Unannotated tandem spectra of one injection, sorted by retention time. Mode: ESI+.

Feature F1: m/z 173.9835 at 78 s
strong (>30%): 155.9719 173.9826
medium (5-30%): 118.9995 132.9550 150.9696 151.0923 151.9679 155.0681 170.0589
weak (<5%): 84.9544 111.9866 112.1077 113.9523 122.1023 128.1015 132.9246 133.9591 142.9509 144.9812 152.9759 153.0125 156.9756 157.0652 171.9685

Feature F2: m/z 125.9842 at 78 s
strong (>30%): 84.9564
medium (5-30%): 120.9778
weak (<5%): 106.9869

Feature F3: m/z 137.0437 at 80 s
strong (>30%): 137.0462
medium (5-30%): 82.0350 90.9297 96.9936 126.9718 134.0049
weak (<5%): 115.0048

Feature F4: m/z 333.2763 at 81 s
strong (>30%): 331.2605 333.2730
medium (5-30%): 81.0687 98.9821 112.0496 123.1108 146.9869 149.0918 159.0870 166.9736 167.0896 173.1273 195.1344 201.0280 203.1792 209.1467 215.1407 227.1938 230.1343 231.1063 272.0623 286.2776 288.8076 289.2525 301.0606 308.9229 309.1665 312.0195

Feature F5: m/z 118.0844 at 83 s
strong (>30%): 118.0834
medium (5-30%): 98.9709 107.5236

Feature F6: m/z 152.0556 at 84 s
strong (>30%): 152.0540
medium (5-30%): 97.0609 109.0817 110.9089 133.0037 133.9610 135.0286 136.0395 149.0112

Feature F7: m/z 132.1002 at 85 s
strong (>30%): 86.0944 132.1007
medium (5-30%): 90.9012 113.0568 123.0267
weak (<5%): 87.0953

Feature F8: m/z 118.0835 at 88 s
strong (>30%): 118.0834
medium (5-30%): 98.9719 115.5178

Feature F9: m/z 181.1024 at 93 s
strong (>30%): 132.0782 141.9578 144.0799 159.9672 173.0890 181.1036
medium (5-30%): 97.9636 99.0396 112.0830 113.9585 114.1003 118.0589 130.0678 130.0960 131.9731 133.0777 139.9602 139.9990 142.0627 143.0482 143.0728 145.0793 158.0123 159.0882 170.0611 171.0614 175.1116 177.9747

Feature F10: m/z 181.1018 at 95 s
strong (>30%): 132.0788 141.9567 144.0790 159.9659 173.0894 181.1004
medium (5-30%): 95.9715 97.9685 98.9729 113.9613 114.0522 116.0661 130.0626 131.9718 139.9597 143.0680 145.0015 147.0789 155.0434 158.9736 159.0851 170.0594 172.8282 175.1156 176.0221 177.9810 178.1170 179.1222

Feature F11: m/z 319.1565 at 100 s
strong (>30%): 86.0929 87.0525 88.0351 148.0576 173.1262 175.1171 186.0831 201.1227 213.1574 229.1195 281.1250 302.1302 310.1543 317.1869 319.1580
medium (5-30%): 116.0658 120.0789 158.0920 174.0912 185.1643 200.0694 202.0830 228.1301 262.1408 273.1083 302.1746 303.1307 311.1437

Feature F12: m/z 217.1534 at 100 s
strong (>30%): 100.0733 117.0706 200.1269 217.1510
medium (5-30%): 88.0370 95.0840 110.0673 115.0361 118.0821 125.0812 129.0941 130.0259 132.1012 132.9568 133.1006 142.0625 147.1084 148.0158 154.1203 164.9839 169.0748 170.0609 173.0658 173.9765 174.8563 192.9766 201.1002 202.1378

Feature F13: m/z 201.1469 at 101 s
strong (>30%): 86.0937 175.1195 201.1467
medium (5-30%): 98.9705 119.0127 130.0961 156.1004 158.0965 182.0874 182.1167 182.9591 187.1124 195.9633
weak (<5%): 85.0955 87.0933 88.0722 98.9474 116.9706 118.9367 124.0381 169.0441 169.9375 176.0204 177.1283 180.0977 185.9825 188.8951 195.2019

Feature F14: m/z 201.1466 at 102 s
strong (>30%): 86.0935 201.1447
medium (5-30%): 98.9731 115.0780 116.9824 118.9431 123.0308 125.1020 128.1133 132.1100 132.9649 136.9568 140.0020 148.1175 154.0857 156.0712 156.1154 158.1089 159.9689 175.1134 176.1133 176.9684 177.0095 177.9589 188.1211 195.0133 195.9654 198.0432

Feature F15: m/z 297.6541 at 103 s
strong (>30%): 157.0596 158.0917 175.1138 202.0821 246.1533 280.1290 289.1398
medium (5-30%): 81.0306 86.0943 115.0480 116.0664 120.0794 129.1023 152.0545 158.0706 174.0828 175.0890 185.0552 186.0632 191.1191 203.0835 235.1170 245.0858 247.1644 254.1342 257.2550 271.1029 290.1439

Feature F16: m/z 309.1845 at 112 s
strong (>30%): 86.0933 309.1854
medium (5-30%): 87.0971 173.1275 175.1169 187.1437 201.1209 215.1378 300.1776 300.6815 304.1638
weak (<5%): 84.0394 130.0962 142.1228 158.0890 188.1414 197.1291 216.1407 226.1153 269.1236 270.1259 287.1368

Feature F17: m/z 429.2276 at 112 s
strong (>30%): 86.0925 175.1185 215.1380 230.0730 283.1089 315.1638 429.2306
medium (5-30%): 116.0686 143.1161 145.0577 147.1087 160.0798 160.1188 171.1213 201.1265 203.1005 205.1151 208.1080 242.0231 242.1517 244.1606 343.2006 386.1970 408.7203 418.6844 427.1499 427.2227 427.2540

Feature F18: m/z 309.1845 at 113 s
strong (>30%): 86.0934 309.1848
medium (5-30%): 87.0968 129.1005 173.1276 175.1193 187.1438 188.1471 197.1313 215.1362 269.1242 287.1319 300.1803 300.6800 304.1615
weak (<5%): 112.0867 155.1162 158.0880 169.1318 183.1122 201.1227 216.1392 244.1252 253.1439 265.2514 301.1843 302.1436 305.1739

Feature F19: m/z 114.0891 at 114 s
strong (>30%): 114.0890
medium (5-30%): 90.9450
weak (<5%): 96.0770 97.0528 100.0057 108.9579

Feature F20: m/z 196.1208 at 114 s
strong (>30%): 120.0794 173.9820 196.1218
medium (5-30%): 116.0696 121.0819 130.0822 136.0712 142.9467 147.1108 155.9732 168.9807 172.1223 175.1348 183.1531
weak (<5%): 81.0679 85.0251 86.0921 101.1054 104.0511 109.0632 111.0700 111.9798 115.0825 123.0506 129.1016 132.0834 140.9967 150.9661

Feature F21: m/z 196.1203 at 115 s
strong (>30%): 120.0801 147.1118 155.9724 173.9844 196.1188
medium (5-30%): 75.0059 81.0656 95.0803 101.1032 109.9846 115.9879 121.0814 130.1021 131.0477 132.9547 133.9698 135.1156 137.0551 143.0817 150.9700 156.0201 160.0356 171.9900 172.1268 173.0875 182.1371 191.9924
weak (<5%): 86.0842

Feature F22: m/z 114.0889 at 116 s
strong (>30%): 114.0891
medium (5-30%): 79.0509 83.0567 90.9448 96.0787 100.9389

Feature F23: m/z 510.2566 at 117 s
strong (>30%): 136.0732 181.0957 292.1271 391.1977 510.2544
medium (5-30%): 84.0437 137.0745 141.1038 156.0701 164.0704 169.1674 183.1114 202.0842 217.1127 247.1460 257.1522 258.0789 264.1367 265.0747 275.1017 276.1002 293.1306 392.1998 395.1379 415.2288 451.8871 493.2326 508.2729

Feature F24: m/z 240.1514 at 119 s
strong (>30%): 240.1522
medium (5-30%): 110.0672 114.0912 116.0684 166.0570 183.1466 211.1524 223.1525 235.1158
weak (<5%): 86.0899 111.0549 119.0497 129.0993 135.0802 136.0778 146.1017 158.0105 167.0636 175.9398 180.1219 183.1221 187.0709 190.0974 206.1310 219.0302 232.7616 234.1351 234.2354

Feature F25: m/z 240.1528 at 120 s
strong (>30%): 110.0693 116.0690 240.1514
medium (5-30%): 86.0927 111.0751 112.9834 114.0850 118.9247 136.0712 138.0221 139.0831 158.0979 166.0617 170.1531 173.9770 177.0160 178.1404 179.1326 184.9574 207.9226 209.1713 214.0979 223.1550 230.1485 231.0860 231.1356 232.1377 235.1131

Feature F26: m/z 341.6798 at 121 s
strong (>30%): 86.0939 110.0690 341.6791
medium (5-30%): 84.0786 111.0739 116.0687 143.1157 200.1412 229.1420 251.1328 252.1093 266.1223 276.1334 288.1097 306.1150 318.6779 324.1286
weak (<5%): 128.1042 141.0990 165.0850 169.1834 201.0695 221.1015 229.1140 249.0949 282.1596 325.1372 340.1769

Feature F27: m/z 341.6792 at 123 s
strong (>30%): 86.0926 110.0662 136.0747 173.1248 200.1432 229.1525 325.1785 341.6811
medium (5-30%): 114.0508 116.0642 120.0614 120.0812 124.0395 155.0929 178.1355 212.0885 229.1253 247.1197 277.1092 280.0718 299.1719 301.0595 306.1118 309.1534 310.1245 324.1935 325.1394 326.6569

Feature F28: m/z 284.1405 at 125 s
strong (>30%): 116.0673 143.1178 243.1149
medium (5-30%): 86.0932 87.0524 110.0707 111.0626 120.0790 121.0796 130.0475 131.0031 148.1015 156.0800 170.0911 171.1113 195.1583 197.1227 204.1305 218.9864 222.0979 223.0873 230.8615 254.8442 255.0146 266.0714 267.1141 269.1505 275.1535

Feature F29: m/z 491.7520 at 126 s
strong (>30%): 386.2005 491.7537
medium (5-30%): 86.0940 101.0696 131.1147 164.1130 173.1262 183.1139 187.1076 208.0775 212.1364 217.1332 240.1333 242.1489 255.1431 258.1447 275.1736 354.1769 358.0908 363.1842 372.1698 387.2100 419.7261 452.2308 482.7520 489.2386 490.0737 490.2296

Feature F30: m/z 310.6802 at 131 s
strong (>30%): 120.0786 159.0766
medium (5-30%): 86.0932 93.0663 94.9776 111.1133 113.0697 131.0782 139.1075 165.1601 177.0347 177.1665 187.1416 191.1263 199.1060 211.1146 221.2256 227.0435 244.9460 264.7619 269.1939 285.1524 291.1790 301.1799 302.0932 305.6759 309.1318 309.1593

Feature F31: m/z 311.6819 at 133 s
strong (>30%): 120.0787 131.0802 159.0750 311.6832
medium (5-30%): 83.0569 84.0768 86.0939 97.0627 113.0687 116.0675 129.1023 130.0864 141.0670 147.1121 160.0788 177.1002 199.1083 205.0981 233.1589 247.2511 260.1953 265.2511 276.1677 292.1290 302.6796 303.1829
weak (<5%): 239.0395 303.6780

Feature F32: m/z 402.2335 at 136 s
strong (>30%): 402.2345
medium (5-30%): 84.0406 120.0782 127.0881 132.0995 143.0850 173.0945 197.1248 202.1028 223.0647 243.1449 254.1318 258.1284 263.0522 268.1335 269.1314 269.1641 289.1584 290.1582 311.1359 316.6931 327.7565 339.0680 341.1698 342.6852 345.1626 385.2093 400.2075

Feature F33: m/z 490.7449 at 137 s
strong (>30%): 86.0932 120.0777 173.1270 201.1235 390.6880 490.7455
medium (5-30%): 121.0807 157.1319 165.0962 197.1298 202.1029 215.1457 230.1222 232.1173 233.1724 234.0723 241.0909 245.1499 327.1004 331.1496 348.1849 372.1813 439.2319 470.2133 472.9916 483.2432 488.2729 489.2294

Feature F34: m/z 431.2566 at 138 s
strong (>30%): 159.1126 187.1066 431.2569
medium (5-30%): 86.0970 116.0724 120.0793 129.1014 130.0859 141.0990 147.1099 213.1542 215.1364 218.1485 268.1663 270.1473 275.1702 286.1706 286.2148 288.1513 313.1857 338.2110 343.0245 362.2046 381.7286 391.2461 414.2509 429.2675 429.7103

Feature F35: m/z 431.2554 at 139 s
strong (>30%): 187.1049 431.2552
medium (5-30%): 86.0949 116.0682 120.0782 129.1025 147.1101 156.0769 159.1132 183.1505 185.1624 187.1427 218.1207 233.1503 235.1615 268.1364 270.1446 299.1685 313.1797 362.2047 370.1937 401.7486 404.2615 405.3652 422.2512 424.7753 428.7167 429.2385

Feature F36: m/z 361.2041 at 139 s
strong (>30%): 120.0775 221.1273 249.1230 361.2039
medium (5-30%): 86.0940 101.0680 158.0928 173.0937 175.1173 176.1071 205.0982 215.1110 222.1300 232.1399 242.1487 243.1323 250.1219 310.6811 345.2258
weak (<5%): 112.0847 115.0852 121.0793 160.1154 177.1024 203.1169 229.1161 276.1302 328.1982

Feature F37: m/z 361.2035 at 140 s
strong (>30%): 120.0784 221.1273 249.1227 361.2027
medium (5-30%): 86.0939 101.0681 158.0942 175.1191 176.1054 222.1297 232.1385 250.1259 310.6798 345.2245 352.2002
weak (<5%): 84.0405 112.0860 121.0804 177.1030 185.1253 205.0963 215.1128 229.1171 243.1324 311.1805 328.1963 330.1841 352.7006

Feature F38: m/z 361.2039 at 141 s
strong (>30%): 221.1278 249.1230 361.2037
medium (5-30%): 86.0933 120.0789 158.0939 175.1183 176.1059 215.1129 222.1304 232.1395 250.1254 306.1444 310.6787 345.2259 352.1967
weak (<5%): 101.0672 116.0675 177.1028 205.0962 243.1362 311.1790 328.2004 352.6973

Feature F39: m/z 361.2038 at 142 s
strong (>30%): 221.1278 249.1229 361.2033
medium (5-30%): 86.0937 101.0677 120.0783 158.0926 175.1166 176.1055 215.1133 222.1285 310.6788 345.2244 352.1989
weak (<5%): 84.0422 116.0673 159.0937 173.0888 177.1006 229.1162 232.1404 243.1351 250.1263 306.1416 311.1829 328.2005 330.1844 359.2261

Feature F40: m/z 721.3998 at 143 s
strong (>30%): 721.3996
medium (5-30%): 157.0923 175.1167 200.1161 221.1261 249.1237 263.1346 266.0860 306.1439 345.2209 382.0892 425.0220 438.0983 482.1342 585.5811 631.5980
weak (<5%): 78.9881 127.0907 195.1161 200.1324 205.1312 220.0992 328.2326 377.1586 500.6049 591.9680 668.3035 719.3490

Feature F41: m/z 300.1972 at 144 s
strong (>30%): 216.1253 300.1966
medium (5-30%): 85.0595 86.0940 107.0450 116.0683 123.0816 123.1160 128.0670 132.1015 143.0928 143.1832 145.0496 156.0992 159.0648 184.0943 193.1329 194.1348 202.1079 230.1422 245.1512 250.1042 250.1499 251.1553 257.2603 258.7672 288.1171 298.2086

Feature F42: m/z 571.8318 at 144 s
strong (>30%): 563.3212 571.8312
medium (5-30%): 84.0422 129.0652 130.0847 140.0731 143.1151 155.0830 171.1153 179.0571 186.0836 197.1264 203.1216 224.0649 242.1494 274.0744 299.1765 395.0793 398.2244 451.7550 472.2780 518.1876 526.5158 531.2858 565.6540 565.9654 569.2202 570.2514

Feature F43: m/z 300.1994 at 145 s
strong (>30%): 193.1354 300.1982
medium (5-30%): 81.0559 81.0657 120.0787 130.0928 132.0821 133.0323 143.0949 145.0507 156.1025 159.0625 159.0904 202.1046 213.1642 216.1177 221.0883 224.0707 227.1298 230.0803 230.9394 245.1443 250.1336 250.1630 256.0059 263.0959 285.1225 292.1393

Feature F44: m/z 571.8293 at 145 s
strong (>30%): 526.5134 571.8337
medium (5-30%): 84.0420 86.0947 120.0793 141.0588 169.1303 213.1231 215.1304 216.0972 242.1473 269.0760 273.0984 287.1399 298.1238 299.1627 352.2343 395.4818 415.2262 424.3619 508.7410 514.7329 555.7415 560.2686 563.3328 569.7368 569.9123 570.3240

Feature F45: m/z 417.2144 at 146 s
strong (>30%): 86.0930 120.0775 173.0934 189.1252 215.1358 302.1458 417.2192
medium (5-30%): 108.0835 152.0370 167.0482 185.1265 185.1649 201.1216 207.1072 228.1328 245.1243 246.1298 248.1378 257.9062 263.1406 270.1404 271.1505 277.1156 294.0612 395.2188 399.2184 400.1826 406.1075

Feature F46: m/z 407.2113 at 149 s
strong (>30%): 136.0735 294.1822 398.2066 398.7055 407.2115
medium (5-30%): 84.0421 84.0774 102.0527 120.0787 129.1004 130.0846 147.1118 201.1231 202.0867 246.1242 247.1072 264.1337 275.0984 295.1838 393.2502 399.2061 404.1468
weak (<5%): 101.0687 274.1188 293.1092 389.6892 399.7039 403.1592

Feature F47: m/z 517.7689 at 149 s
strong (>30%): 230.1136
medium (5-30%): 86.0926 136.0793 147.0761 169.1429 201.1236 217.1290 221.1220 229.1455 231.1127 255.1086 258.0648 345.1390 350.6547 355.2212 370.2019 371.2207 372.1731 408.0725 452.4864 458.2584 473.1301 482.1903 500.2169 507.5020 515.2410 515.2850 517.7718

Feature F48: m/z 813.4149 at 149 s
strong (>30%): 813.4070
medium (5-30%): 88.0112 136.0722 247.1235 275.1036 292.1283 339.1124 357.9506 360.2166 368.2253 403.1659 415.2196 421.1726 422.1850 458.4197 503.2148 504.2935 506.7087 520.2318 524.2399 547.2659 565.5657 590.2523 648.0156 684.3411 720.2261 796.3906 811.4730

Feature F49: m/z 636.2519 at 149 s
strong (>30%): 636.2549
medium (5-30%): 116.0672 167.0914 244.1680 245.1202 263.1427 280.9077 284.1338 302.1170 339.1590 342.1592 354.1406 375.1085 391.1603 420.0423 424.1945 461.2122 465.1244 550.2530 597.2399 623.6450 625.2750 632.3160 632.7696 633.2154 633.2504 633.3307 634.3322

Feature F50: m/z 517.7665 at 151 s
strong (>30%): 86.0944 110.0688 230.1129 507.5006
medium (5-30%): 159.0867 169.1350 183.1483 187.1326 200.0535 213.1262 215.0769 217.0824 230.0811 231.1245 239.1110 254.0979 261.1562 264.0856 286.0905 354.7475 408.2065 420.1637 433.2134 438.7212 498.5016 515.2502 515.3285 517.7727

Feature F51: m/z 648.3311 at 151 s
strong (>30%): 231.1358 299.1242 314.1713
medium (5-30%): 110.0577 114.0542 156.0635 157.1381 171.9771 174.0827 185.0923 187.1401 189.0856 213.1204 219.1306 232.1386 281.1165 317.1337 319.1372 381.0777 389.1841 442.1649 467.2533 531.3149 533.2662 549.2958 645.3458 646.3641 648.3345

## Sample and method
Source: Mus musculus
MS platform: maXis
Preparation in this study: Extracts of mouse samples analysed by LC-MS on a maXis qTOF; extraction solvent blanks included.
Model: MUP-uPA
Genotype: Iga knockout
Title: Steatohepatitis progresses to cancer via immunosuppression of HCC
